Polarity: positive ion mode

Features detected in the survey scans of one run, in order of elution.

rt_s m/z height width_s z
874 600.416 2.1e1 3 -
875 302.978 4.1e1 13 -
875 528.331 3.5e1 6 -
875 763.454 3.2e1 6 -
875 947.519 3.2e1 5 -
875 110.019 1.8e1 9 -
875 271.095 8.6e1 11 -
875 537.197 3.9e1 13 1
875 594.582 1.6e1 3 -
876 987.503 5.3e1 7 -
876 511.227 4.6e1 14 -
876 484.269 2.4e1 8 -
876 1024.438 2.4e1 3 -
876 539.700 1.5e1 3 -
877 312.263 7.0e1 16 -
877 271.596 3.2e1 8 -
877 1024.457 2.9e1 10 -
877 484.281 2.9e1 5 -
877 101.075 2.4e1 4 -
877 144.983 1.5e1 3 -
877 542.189 4.8e1 4 -
877 529.373 3.6e1 3 -
877 536.188 2.9e1 8 -
877 291.113 1.8e1 8 -
878 639.118 4.5e1 11 -
878 512.236 3.5e1 8 -
878 987.524 3.2e1 6 -
878 641.116 3.0e1 9 -
878 269.094 2.0e1 6 -
878 528.320 3.2e1 8 -
878 521.227 2.7e1 6 -
879 538.194 1.7e1 4 -
879 271.094 6.9e1 7 -
880 352.318 4.4e1 3 -
880 270.595 3.1e1 4 -
880 576.337 2.4e1 4 -
881 737.366 8.2e1 4 -
881 668.337 5.9e1 4 -
881 967.544 5.2e1 10 1
881 636.295 4.6e1 4 -
881 141.985 4.5e1 6 -
881 724.372 3.9e1 4 -
881 388.138 3.4e1 4 -
881 433.237 2.9e1 6 -
881 588.231 2.6e1 4 -
881 480.439 1.7e1 5 -
882 738.379 5.5e1 4 -
882 314.280 5.3e1 6 -
882 367.626 4.6e1 2 -
882 564.543 1.9e1 7 -
882 494.468 1.7e1 5 -
882 547.393 4.2e1 3 -
882 722.382 1.9e1 4 -
882 747.405 1.8e1 5 -
882 117.963 1.6e1 7 -
883 615.401 3.9e1 8 -
883 625.319 3.9e1 5 -
883 649.407 2.0e1 3 -
883 617.409 8.0e1 7 -
883 754.501 6.0e1 7 -
883 616.408 5.5e1 10 -
883 140.996 4.5e1 7 -
883 601.412 2.4e1 6 -
883 1021.440 2.4e1 4 -
883 269.180 1.8e1 5 -
883 452.404 1.6e1 4 -
884 184.988 7.1e1 12 -
884 754.513 6.2e1 7 -
884 599.403 5.3e1 7 -
884 113.018 3.1e1 4 -
884 634.412 3.0e1 8 -
884 811.380 2.8e1 4 -
884 1024.468 1.9e1 4 -
884 383.188 5.1e1 4 2
884 542.199 3.9e1 4 -
884 641.112 2.0e1 3 -
884 537.186 1.9e1 4 -
884 482.469 1.9e1 3 -
884 625.831 1.7e1 4 -
885 969.549 3.2e1 3 -
885 101.072 2.7e1 12 -
885 552.538 2.0e1 5 -
885 626.325 1.8e1 2 -
886 632.611 1.8e1 6 1
886 536.515 1.8e1 5 -
886 576.547 1.7e1 6 -
886 100.011 2.2e1 24 -
887 578.553 2.4e1 6 -
887 223.985 1.7e1 3 -
887 512.235 1.7e1 4 -
887 449.259 6.6e1 12 -
887 673.423 6.4e1 9 -
887 727.474 5.6e1 4 -
887 315.279 2.6e1 4 -
887 417.244 2.1e1 4 -
888 468.274 2.8e1 5 -
888 513.233 2.2e1 6 -
888 552.547 2.1e1 3 -
888 592.580 2.0e1 5 -
888 691.443 3.7e1 10 -
888 740.495 2.0e1 4 -
888 692.437 1.9e1 5 -
888 144.983 1.7e1 4 -
888 545.405 1.7e1 5 -
888 532.482 1.6e1 4 -
889 530.376 5.5e1 5 -
889 608.609 1.9e1 5 -
889 685.131 1.7e1 5 -
889 383.184 3.4e1 3 -
889 186.983 3.4e1 15 -
889 743.428 2.4e1 6 -
890 543.195 6.1e1 3 -
890 713.235 2.0e1 5 -
890 851.533 2.9e1 6 -
890 696.367 2.4e1 4 -
890 715.202 1.9e1 5 -
891 454.228 4.4e1 6 -
891 634.416 1.6e1 6 -
891 450.273 2.7e1 6 -
891 165.990 2.6e1 5 -
891 455.220 2.3e1 4 -
892 594.592 2.1e1 4 -
892 522.504 2.1e1 6 -
892 648.632 1.8e1 5 -
892 523.235 2.7e1 9 -
892 545.201 2.1e1 7 -
893 291.618 4.1e1 8 -
893 270.095 3.0e1 3 -
893 633.415 2.8e1 10 -
893 620.609 2.0e1 6 -
893 291.614 3.4e1 11 -
893 532.473 2.0e1 7 -
893 689.136 1.6e1 5 -
894 284.912 3.7e1 3 -
894 566.571 2.3e1 7 -
894 534.509 2.2e1 9 -
894 513.237 2.2e1 5 -
894 602.560 2.0e1 5 -
894 622.625 1.9e1 5 -
894 642.135 1.6e1 6 -
895 682.155 3.1e1 6 -
895 536.519 2.8e1 8 -
895 241.888 1.9e1 6 -
895 522.511 1.9e1 7 -
895 600.406 3.6e1 8 -
895 142.991 3.5e1 7 -
895 616.419 3.1e1 7 -
895 606.592 2.3e1 6 -
895 550.528 1.8e1 3 -
895 604.584 1.7e1 4 -
896 112.520 5.4e1 11 -
896 482.463 2.4e1 4 -
896 599.415 3.7e1 5 -
896 641.127 3.4e1 17 -
896 592.571 2.5e1 5 -
896 144.980 2.5e1 3 -
897 969.559 8.1e1 10 -
897 508.277 7.5e1 6 -
897 239.238 2.9e1 11 -
897 538.203 2.3e1 4 -
897 468.445 2.2e1 2 -
897 468.282 4.2e1 7 -
897 494.472 2.6e1 5 -
897 453.778 2.5e1 12 -
897 381.238 2.4e1 7 -
897 643.121 2.0e1 8 -
897 518.470 1.6e1 7 -
897 114.013 1.6e1 11 -
898 687.134 3.2e1 8 -
898 538.530 2.9e1 5 -
898 117.961 2.0e1 4 -
898 970.570 3.8e1 9 -
898 646.624 2.0e1 3 -
898 244.888 2.0e1 11 -
898 670.622 1.7e1 3 -
899 284.918 3.0e1 4 -
899 608.596 3.0e1 10 -
899 682.135 2.6e1 5 -
899 532.488 2.1e1 3 -
899 649.398 1.8e1 4 -
899 435.257 1.8e1 4 -
899 292.618 1.7e1 4 -
899 829.513 1.7e1 4 -
899 466.256 1.6e1 6 -
900 304.973 5.4e1 14 -
900 578.558 2.8e1 10 -
900 506.466 1.9e1 6 -
900 243.883 8.2e1 9 -
900 580.575 2.9e1 7 -
900 548.510 2.5e1 4 -
900 117.964 2.4e1 3 -
900 644.613 1.9e1 5 -
901 616.408 4.0e1 3 -
901 508.482 3.5e1 4 -
901 584.237 2.0e1 5 -
901 376.317 5.6e1 6 -
901 1025.478 4.1e1 6 -
901 523.244 3.8e1 12 -
901 522.492 3.6e1 6 -
901 829.502 2.8e1 9 -
901 592.583 2.6e1 4 -
901 520.482 2.4e1 8 -
901 622.617 2.2e1 6 -
901 100.960 1.9e1 6 -
902 616.415 4.5e1 9 -
902 447.250 3.8e1 3 -
902 437.092 2.2e1 2 -
902 610.612 2.2e1 6 -
902 624.644 2.0e1 6 -
902 334.172 1.8e1 3 -
902 660.626 1.7e1 5 -
902 263.237 7.9e1 5 -
902 338.176 7.5e1 5 -
902 599.414 5.9e1 4 -
902 615.401 3.7e1 3 -
902 335.167 3.5e1 3 -
902 223.986 3.4e1 5 -
903 336.325 7.8e1 4 -
903 687.126 3.3e1 4 -
903 744.527 1.9e1 3 -
903 736.456 7.2e1 4 -
903 580.209 4.3e1 23 -
903 338.343 2.7e1 11 -
903 534.406 2.0e1 3 -
903 504.452 1.9e1 5 -
903 497.489 1.8e1 4 -
903 539.554 1.5e1 6 -
904 641.141 3.3e1 8 -
904 486.293 3.0e1 6 -
904 283.278 2.7e1 2 -
904 498.501 2.0e1 9 -
905 146.985 2.2e1 4 -
905 494.461 2.2e1 5 -
905 523.249 3.8e1 5 -
905 970.582 3.7e1 7 -
905 468.280 2.9e1 3 -
905 530.338 2.8e1 4 -
905 992.561 2.4e1 7 -
905 625.656 1.7e1 5 -
906 622.269 5.2e1 4 -
906 594.584 2.8e1 5 -
906 494.473 2.6e1 9 -
906 615.405 2.5e1 6 -
906 751.455 2.4e1 7 -
906 498.516 1.8e1 4 -
906 927.245 1.7e1 4 -
907 730.511 5.2e1 9 -
907 548.510 3.0e1 3 -
907 315.277 2.0e1 3 -
907 713.485 5.8e1 4 1
907 542.211 4.7e1 4 -
907 304.972 4.4e1 3 -
907 284.914 4.2e1 10 -
907 550.531 4.1e1 10 -
907 538.198 2.4e1 5 3
907 604.569 2.2e1 4 -
908 140.996 8.0e1 27 -
908 145.960 5.0e1 3 -
908 144.985 5.0e1 5 -
908 245.882 3.8e1 4 -
908 580.569 3.6e1 3 -
908 682.147 3.1e1 6 -
908 590.560 2.7e1 8 -
908 648.624 2.4e1 7 -
908 610.615 2.3e1 5 -
908 512.512 2.3e1 5 -
908 546.492 2.0e1 5 -
908 607.601 1.7e1 4 -
908 243.886 8.5e1 6 -
908 733.452 3.1e1 5 -
908 532.477 2.5e1 3 -
909 467.272 8.2e1 5 -
909 115.966 7.5e1 38 -
909 540.543 3.3e1 5 -
909 687.134 3.0e1 5 -
909 498.493 2.0e1 4 -
909 630.598 2.0e1 4 -
909 485.293 7.0e1 5 -
909 100.013 6.5e1 22 -
909 138.981 3.4e1 9 -
909 620.600 3.2e1 6 -
909 596.615 2.6e1 4 -
909 664.674 2.2e1 6 -
909 450.266 1.9e1 5 -
910 508.278 6.8e1 10 -
910 599.420 3.1e1 5 -
910 609.604 1.9e1 5 -
910 165.992 4.4e1 22 -
910 101.509 4.1e1 33 -
910 576.535 3.1e1 11 -
910 650.645 2.5e1 5 -
910 1025.455 1.8e1 5 -
911 453.784 3.9e1 10 -
911 142.991 3.9e1 25 -
911 554.548 3.4e1 4 -
911 553.552 2.3e1 10 -
911 616.563 2.2e1 3 -
911 621.605 1.6e1 4 -
911 548.521 3.4e1 3 -
911 524.522 3.4e1 7 -
911 331.287 2.5e1 4 -
911 660.628 1.8e1 4 -
911 588.538 1.7e1 5 -
911 558.492 1.7e1 4 -
912 618.585 3.1e1 6 -
912 496.480 2.9e1 6 -
912 100.962 2.0e1 10 -
912 565.544 1.7e1 8 -
912 546.503 2.2e1 5 -
912 167.985 1.9e1 4 -
912 602.541 1.9e1 6 -
913 512.518 2.8e1 4 -
913 641.124 2.1e1 6 -
913 617.419 7.3e1 4 -
913 145.955 5.0e1 8 -
913 616.415 4.6e1 4 -
913 580.581 3.6e1 6 -
913 532.479 2.2e1 3 -
913 642.491 1.9e1 5 -
914 599.402 5.3e1 4 -
914 596.604 4.2e1 6 -
914 871.500 4.1e1 5 -
914 564.544 3.7e1 11 -
914 618.412 3.3e1 5 -
914 636.622 2.8e1 4 -
914 137.964 1.6e1 4 -
914 337.272 2.6e1 9 -
914 530.348 2.1e1 6 -
914 156.991 2.0e1 4 -
914 124.968 1.7e1 8 -
915 536.512 4.7e1 5 -
915 101.010 3.7e1 39 -
915 245.878 3.6e1 3 -
915 582.581 2.8e1 9 -
915 575.531 1.5e1 5 -
915 620.609 3.7e1 8 -
915 125.973 1.5e1 8 -
916 144.982 6.3e1 19 -
916 273.127 4.3e1 5 -
916 114.015 2.9e1 20 -
916 113.965 2.3e1 6 -
916 182.963 6.0e1 13 -
916 829.506 4.9e1 9 -
916 636.635 3.3e1 18 -
916 638.651 2.5e1 6 -
916 593.567 1.9e1 5 -
916 690.672 1.8e1 5 -
916 680.688 1.5e1 5 -
917 186.979 5.8e1 5 -
917 449.262 3.9e1 5 -
917 590.567 3.5e1 9 -
917 296.128 3.1e1 3 -
917 110.018 2.7e1 33 -
917 633.616 1.6e1 3 -
917 581.575 2.0e1 9 -
917 422.373 1.5e1 3 -
917 575.531 1.5e1 5 -
918 536.506 4.2e1 6 -
918 548.515 3.8e1 5 -
918 272.120 2.6e1 5 -
918 619.589 2.3e1 6 -
918 244.886 1.8e1 8 -
918 615.551 1.5e1 14 -
918 594.590 3.8e1 13 -
918 582.592 3.5e1 9 -
918 265.117 2.2e1 5 -
919 608.615 3.6e1 3 -
919 602.562 3.2e1 5 -
919 531.264 3.1e1 4 -
919 539.527 2.7e1 2 -
919 623.612 1.7e1 5 -
919 634.616 3.5e1 9 -
919 114.019 2.0e1 7 -
919 308.291 2.0e1 7 -
919 313.908 1.9e1 5 -
919 544.487 1.9e1 10 -
919 113.518 1.8e1 16 -
920 165.992 4.9e1 29 -
920 524.512 4.0e1 4 -
920 520.488 2.9e1 2 1
920 568.185 3.3e1 4 -
920 512.512 2.3e1 4 -
920 591.571 1.9e1 8 -
921 582.215 4.4e1 3 -
921 625.254 3.4e1 3 -
921 146.981 3.1e1 5 -
921 610.607 2.8e1 5 -
921 117.963 2.8e1 6 -
921 537.525 2.4e1 12 -
921 584.470 2.2e1 3 -
921 182.190 2.0e1 13 -
921 380.330 1.5e1 6 -
921 615.249 6.6e1 4 -
921 284.909 4.9e1 6 -
921 657.250 3.9e1 5 -
921 498.504 2.9e1 4 -
921 103.957 2.2e1 14 -
921 156.993 2.2e1 11 -
921 670.617 1.7e1 6 -
921 594.821 1.7e1 4 -
